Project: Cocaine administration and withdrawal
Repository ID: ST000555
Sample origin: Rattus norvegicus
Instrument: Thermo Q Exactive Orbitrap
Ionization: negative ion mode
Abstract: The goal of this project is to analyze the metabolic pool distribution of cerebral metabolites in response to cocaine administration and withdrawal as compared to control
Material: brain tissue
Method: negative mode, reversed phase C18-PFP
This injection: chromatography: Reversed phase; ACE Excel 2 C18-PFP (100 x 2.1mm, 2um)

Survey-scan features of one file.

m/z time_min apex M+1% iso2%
485.4 2.07 6.3e3 - -
494.1 2.07 5.9e3 - -
540.2 2.08 1.7e4 45 -
257.1 2.08 8.3e3 - -
680.3 2.09 2.7e4 39 18
549.2 2.09 2.7e4 41 -
182.0 2.09 2.4e4 - -
502.0 2.09 1.0e4 - -
217.1 2.09 7.9e3 - -
138.1 2.09 6.3e3 - -
766.3 2.10 8.7e3 - -
129.0 2.10 8.6e3 - -
455.2 2.10 8.1e3 - -
420.3 2.10 7.7e3 33 -
571.2 2.10 6.4e3 43 -
395.2 2.10 1.6e4 - -
434.2 2.10 9.6e3 27 -
267.2 2.10 7.6e3 - -
446.3 2.10 6.3e3 - -
221.1 2.11 9.1e3 - -
220.2 2.11 5.8e3 - -
314.2 2.11 5.7e3 - -
363.1 2.12 3.5e4 23 -
863.9 2.12 3.3e4 50 -
376.8 2.12 2.3e4 - -
537.1 2.12 1.8e4 - -
677.2 2.12 1.4e4 34 -
164.0 2.12 1.3e4 - -
514.2 2.12 1.2e4 - -
399.1 2.12 9.8e3 31 -
726.0 2.12 7.6e3 - -
635.1 2.12 5.7e3 - -
864.1 2.13 3.3e4 50 -
675.2 2.13 2.8e4 39 -
260.1 2.13 2.6e4 13 9
236.1 2.13 2.4e4 13 -
424.0 2.13 9.7e3 - -
348.0 2.13 8.9e3 - -
212.1 2.13 7.4e3 - -
539.2 2.13 5.6e3 - -
615.0 2.14 8.2e3 - -
587.0 2.14 6.8e3 - -
544.9 2.14 2.6e4 30 -
576.2 2.14 2.5e4 25 -
845.0 2.14 1.3e4 45 -
707.2 2.14 8.3e3 - -
617.1 2.14 6.6e3 - -
540.2 2.14 6.1e3 - -
518.3 2.15 3.4e4 29 20
875.1 2.15 2.8e4 32 20
735.1 2.15 2.0e4 44 -
378.2 2.15 1.7e4 - -
288.2 2.15 1.6e4 20 -
705.0 2.15 1.2e4 - -
833.0 2.15 6.7e3 58 -
898.1 2.15 5.6e3 - -
598.1 2.16 2.1e4 28 -
874.8 2.16 2.0e4 45 28
810.7 2.16 1.5e4 48 -
454.1 2.16 1.5e4 - -
737.3 2.16 1.4e4 33 -
587.3 2.16 1.2e4 - -
794.9 2.16 1.1e4 - -
392.1 2.16 9.6e3 - -
558.1 2.16 8.8e3 46 -
945.9 2.16 7.7e3 - -
913.9 2.16 6.3e3 - -
566.9 2.16 3.6e4 - -
194.2 2.16 3.2e4 - -
721.4 2.16 2.3e4 - -
753.1 2.16 1.8e4 - -
691.9 2.16 9.7e3 - -
315.2 2.16 7.9e3 - -
658.0 2.16 7.7e3 49 -
761.5 2.16 6.9e3 - -
952.9 2.16 6.8e3 - -
201.1 2.16 6.5e3 - -
975.4 2.16 5.4e3 - -
596.3 2.17 2.4e4 32 -
727.0 2.17 1.8e4 13 -
253.2 2.17 1.7e4 - -
625.6 2.17 1.5e4 - -
463.2 2.17 1.3e4 - -
760.9 2.17 1.1e4 - -
664.2 2.17 1.1e4 - -
804.8 2.17 7.4e3 46 -
961.9 2.17 6.7e3 - -
254.2 2.17 6.0e3 - -
711.1 2.17 5.7e3 - -
650.4 2.18 3.6e4 26 -
275.1 2.18 3.1e4 - -
647.3 2.18 2.9e4 - -
859.3 2.18 2.5e4 - -
335.2 2.18 2.2e4 - -
879.3 2.18 1.9e4 32 -
827.1 2.18 1.8e4 33 -
314.1 2.18 1.4e4 - -
438.3 2.18 1.4e4 - -
602.7 2.18 1.3e4 - -
861.3 2.18 1.3e4 52 -
588.2 2.18 1.2e4 57 -
474.3 2.18 1.1e4 - -
278.3 2.18 1.1e4 - -
524.1 2.18 9.2e3 - -
803.9 2.18 8.2e3 66 -
881.4 2.18 7.6e3 - -
666.6 2.18 7.4e3 54 -
455.2 2.18 7.1e3 - -
374.2 2.18 7.0e3 - -
663.1 2.18 6.9e3 - -
97.0 2.18 6.5e3 - -
605.1 2.18 6.4e3 - -
697.1 2.18 5.8e3 58 -
917.2 2.18 5.6e3 - -
456.1 2.18 5.5e3 - -
644.4 2.18 3.0e4 45 -
560.4 2.18 1.9e4 - -
206.1 2.18 1.9e4 - -
705.8 2.18 1.8e4 - -
548.1 2.18 1.6e4 - -
854.2 2.18 1.5e4 76 -
646.2 2.18 1.5e4 - -
641.2 2.18 1.4e4 - -
665.4 2.18 9.9e3 - -
231.2 2.18 9.8e3 - -
325.3 2.18 9.6e3 - -
302.2 2.18 9.0e3 - -
595.5 2.18 8.9e3 - -
619.8 2.18 6.9e3 - -
932.2 2.18 6.8e3 - -
348.5 2.18 5.8e3 - -
434.3 2.19 3.5e4 37 15
349.2 2.19 1.7e4 - -
642.3 2.19 1.4e4 - -
559.5 2.19 1.2e4 - -
316.2 2.19 1.1e4 - -
706.2 2.19 9.7e3 47 -
850.2 2.19 9.0e3 44 -
904.6 2.19 8.1e3 - -
615.4 2.19 7.7e3 - -
500.4 2.19 7.2e3 - -
287.1 2.19 6.9e3 - -
887.3 2.19 6.7e3 83 -
528.2 2.19 6.3e3 - -
616.6 2.19 6.0e3 - -
873.1 2.19 6.0e3 - -
340.2 2.20 2.8e4 15 17
339.3 2.20 2.3e4 - -
844.2 2.20 2.0e4 - -
630.7 2.20 1.7e4 - -
637.3 2.20 1.3e4 - -
538.2 2.20 8.8e3 - -
116.1 2.20 8.4e3 - -
473.2 2.20 7.6e3 - -
186.0 2.20 7.1e3 - -
502.3 2.20 6.5e3 - -
312.2 2.20 6.5e3 - -
610.5 2.20 3.6e4 - -
301.1 2.20 1.8e4 - -
172.1 2.20 1.3e4 - -
860.2 2.20 1.3e4 - -
867.7 2.20 9.5e3 - -
324.2 2.20 6.7e3 - -
350.2 2.20 6.6e3 - -
616.2 2.20 6.6e3 - -
653.3 2.20 6.4e3 - -
998.3 2.20 6.2e3 51 -
733.2 2.20 6.2e3 - -
535.1 2.20 6.1e3 - -
935.1 2.20 6.1e3 56 -
883.8 2.20 5.6e3 - -
151.1 2.20 5.5e3 - -
503.5 2.20 5.5e3 - -
298.2 2.20 5.5e3 - -
178.1 2.21 3.1e4 16 -
445.2 2.21 2.4e4 33 12
330.2 2.21 2.3e4 22 -
926.2 2.21 2.0e4 30 -
458.1 2.21 1.9e4 30 -
655.2 2.21 1.2e4 49 -
505.1 2.21 1.1e4 - -
464.1 2.21 1.1e4 - -
281.2 2.21 9.4e3 - -
836.2 2.21 7.9e3 - -
877.2 2.21 7.1e3 - -
779.0 2.21 6.6e3 - -
292.1 2.21 6.4e3 - -
654.3 2.21 6.3e3 - -
934.3 2.21 6.2e3 - -
370.3 2.21 6.1e3 - -
948.4 2.21 5.9e3 - -
258.1 2.22 3.3e4 22 -
420.2 2.22 2.9e4 27 -
527.2 2.22 7.3e3 - -
265.2 2.22 6.8e3 - -
899.3 2.22 6.5e3 46 -
673.1 2.22 6.3e3 - -
444.2 2.22 5.9e3 - -
806.5 2.22 5.8e3 - -
303.1 2.22 5.7e3 - -
700.0 2.22 5.7e3 - -
276.1 2.23 9.7e3 - -
288.1 2.23 9.5e3 - -
297.1 2.24 2.1e4 - -
251.2 2.24 5.8e3 - -
218.1 2.24 5.5e3 - -
417.2 2.25 1.9e4 - -
712.9 2.25 1.2e4 - -
582.3 2.25 6.0e3 - -
772.7 2.25 5.5e3 - -
378.2 2.25 5.4e3 - -
227.1 2.26 8.4e3 - -
367.1 2.27 1.5e4 - -
373.1 2.27 1.1e4 - -
782.5 2.27 9.0e3 60 -
380.2 2.27 6.3e3 - -
893.6 2.27 6.3e3 - -
414.2 2.27 6.2e3 - -
608.1 2.27 9.5e3 58 -
607.3 2.27 6.5e3 - -
862.0 2.27 6.0e3 - -
413.2 2.27 5.9e3 - -
282.2 2.28 1.8e4 - -
455.2 2.28 1.8e4 24 -
271.2 2.28 1.0e4 - -
352.2 2.28 7.8e3 - -
326.2 2.28 6.7e3 - -
784.2 2.29 2.6e4 40 13
172.1 2.29 2.5e4 17 -
521.2 2.29 9.4e3 - -
771.2 2.29 5.6e3 - -
646.1 2.29 5.6e3 - -
498.2 2.29 5.5e3 - -
423.2 2.30 3.3e4 26 16
192.1 2.30 1.4e4 - -
701.4 2.30 7.3e3 60 -
806.1 2.30 7.3e3 - -
450.2 2.31 1.9e4 30 15
807.0 2.31 1.1e4 - -
862.8 2.31 9.4e3 - -
396.2 2.31 7.8e3 - -
815.5 2.31 2.1e4 - -
932.2 2.31 1.5e4 35 -
384.2 2.31 1.3e4 - -
397.2 2.31 8.7e3 - -
269.2 2.31 5.9e3 - -
826.9 2.31 5.8e3 - -
389.0 2.32 2.1e4 - -
816.1 2.32 1.7e4 31 -
390.1 2.32 9.3e3 30 -
932.1 2.32 8.1e3 65 -
188.1 2.32 7.2e3 - -
837.2 2.32 5.9e3 52 -
346.0 2.33 5.6e3 - -
416.1 2.34 1.1e4 - -
299.0 2.34 1.1e4 29 -
550.3 2.34 1.0e4 34 -
149.0 2.34 8.4e3 - -
417.3 2.34 7.1e3 - -
244.1 2.34 7.2e3 - -
696.3 2.34 6.9e3 39 -
398.2 2.34 6.7e3 - -
617.1 2.34 5.8e3 - -
258.1 2.35 2.4e4 18 -
233.1 2.35 1.4e4 - -
265.2 2.36 6.2e3 - -
221.2 2.37 8.5e3 - -
666.1 2.37 7.0e3 63 -
393.2 2.37 5.8e3 - -
801.7 2.37 2.6e4 30 13
282.2 2.37 6.7e3 - -
971.6 2.37 6.3e3 - -
122.0 2.38 3.7e4 8 -
248.0 2.38 2.2e4 20 -
394.2 2.38 6.4e3 - -
765.5 2.38 5.9e3 - -
766.0 2.38 5.7e3 - -
308.1 2.38 5.5e3 - -
971.2 2.38 5.5e3 90 -
326.1 2.39 1.4e4 - -
330.2 2.39 1.1e4 - -
272.0 2.39 9.7e3 - -
492.2 2.39 7.2e3 - -
204.1 2.39 6.7e3 - -
413.2 2.39 5.7e3 - -
325.1 2.40 1.0e4 - -
310.2 2.40 7.3e3 - -
484.1 2.40 6.1e3 - -
383.2 2.41 1.1e4 25 -
466.2 2.41 9.5e3 - -
178.1 2.41 6.3e3 - -
465.2 2.41 5.4e3 - -
458.1 2.41 1.5e4 32 -
728.7 2.41 6.6e3 - -
354.2 2.41 6.1e3 - -
862.0 2.41 6.0e3 - -
851.2 2.42 3.2e4 56 17
572.1 2.42 1.0e4 - -
862.4 2.42 9.6e3 80 -
729.2 2.42 8.6e3 - -
628.4 2.42 6.1e3 - -
322.1 2.44 3.0e4 23 -
260.2 2.44 2.6e4 - -
792.5 2.44 1.1e4 48 -
370.1 2.44 8.2e3 40 -
314.2 2.45 1.3e4 - -
919.9 2.45 8.1e3 - -
373.1 2.45 8.0e3 - -
315.2 2.45 6.9e3 - -
327.1 2.45 6.3e3 - -
271.1 2.45 5.4e3 - -
288.1 2.45 1.4e4 - -
580.1 2.45 1.4e4 48 19
192.1 2.46 2.6e4 14 -
165.0 2.46 8.4e3 - -
523.1 2.46 7.5e3 - -
195.1 2.46 6.5e3 - -
253.2 2.46 6.3e3 - -
456.0 2.46 6.1e3 - -
275.2 2.47 2.2e4 22 -
549.2 2.47 8.1e3 - -
468.2 2.47 6.4e3 46 -
457.1 2.48 6.8e3 - -
446.2 2.48 1.3e4 - -
222.1 2.48 1.2e4 23 -
227.2 2.48 1.1e4 - -
284.2 2.48 6.7e3 - -
915.0 2.49 9.2e3 84 -
657.2 2.49 7.2e3 56 -
417.3 2.50 8.7e3 - -
351.1 2.50 6.5e3 - -
206.0 2.50 6.2e3 - -
668.4 2.50 5.5e3 - -
884.7 2.52 1.7e4 46 -
912.6 2.52 1.6e4 - -
380.1 2.52 8.0e3 - -
450.3 2.53 1.3e4 21 -
245.2 2.53 1.2e4 - -
953.9 2.53 9.0e3 - -
864.0 2.53 7.5e3 - -
913.1 2.53 6.7e3 - -
822.8 2.53 2.3e4 25 -
405.0 2.53 9.0e3 - -
975.3 2.53 6.3e3 - -
833.4 2.53 6.2e3 - -
856.4 2.53 5.9e3 - -
279.2 2.53 5.6e3 - -
661.7 2.54 7.3e3 - -
126.1 2.55 1.5e4 - -
549.2 2.55 9.2e3 50 -
221.1 2.56 1.4e4 - -
578.2 2.56 6.1e3 60 -
144.0 2.57 2.4e4 - -
214.1 2.57 1.2e4 - -
462.2 2.57 5.5e3 - -
389.1 2.57 1.6e4 - -
427.3 2.57 6.0e3 - -
576.2 2.58 1.8e4 32 -
729.2 2.58 8.1e3 44 -
265.2 2.59 1.1e4 - -
566.4 2.59 6.3e3 - -
215.1 2.60 1.3e4 25 -
454.1 2.60 8.7e3 35 -
674.1 2.60 7.4e3 28 -
259.0 2.60 7.2e3 - -
302.2 2.60 7.1e3 - -
657.2 2.60 6.9e3 47 -
512.0 2.60 6.0e3 - -
115.0 2.60 1.1e4 - -
790.2 2.60 6.2e3 46 -
829.0 2.61 1.5e4 55 28
851.2 2.61 1.3e4 56 27
873.3 2.61 7.1e3 - -
436.2 2.62 1.8e4 26 -
872.9 2.62 7.7e3 - -
206.5 2.62 6.9e3 - -
751.0 2.63 1.9e4 33 -
859.2 2.63 1.0e4 - -
425.2 2.63 7.6e3 39 -
271.1 2.64 1.6e4 24 -
500.3 2.64 8.1e3 - -
837.1 2.64 6.9e3 46 -
334.2 2.64 6.7e3 - -
880.1 2.64 5.8e3 - -
628.3 2.64 5.8e3 - -
803.4 2.64 5.7e3 - -
870.0 2.64 5.6e3 - -
194.1 2.64 2.5e4 - -
288.1 2.64 2.5e4 17 -
411.2 2.64 1.3e4 32 -
774.7 2.64 9.9e3 39 24
804.0 2.64 9.2e3 82 -
827.1 2.64 7.4e3 - -
814.2 2.64 6.4e3 79 -
825.9 2.64 5.8e3 - -
677.1 2.64 5.7e3 - -
423.1 2.65 1.6e4 - -
275.1 2.65 1.5e4 - -
444.0 2.65 7.4e3 - -
424.1 2.66 2.9e4 - -
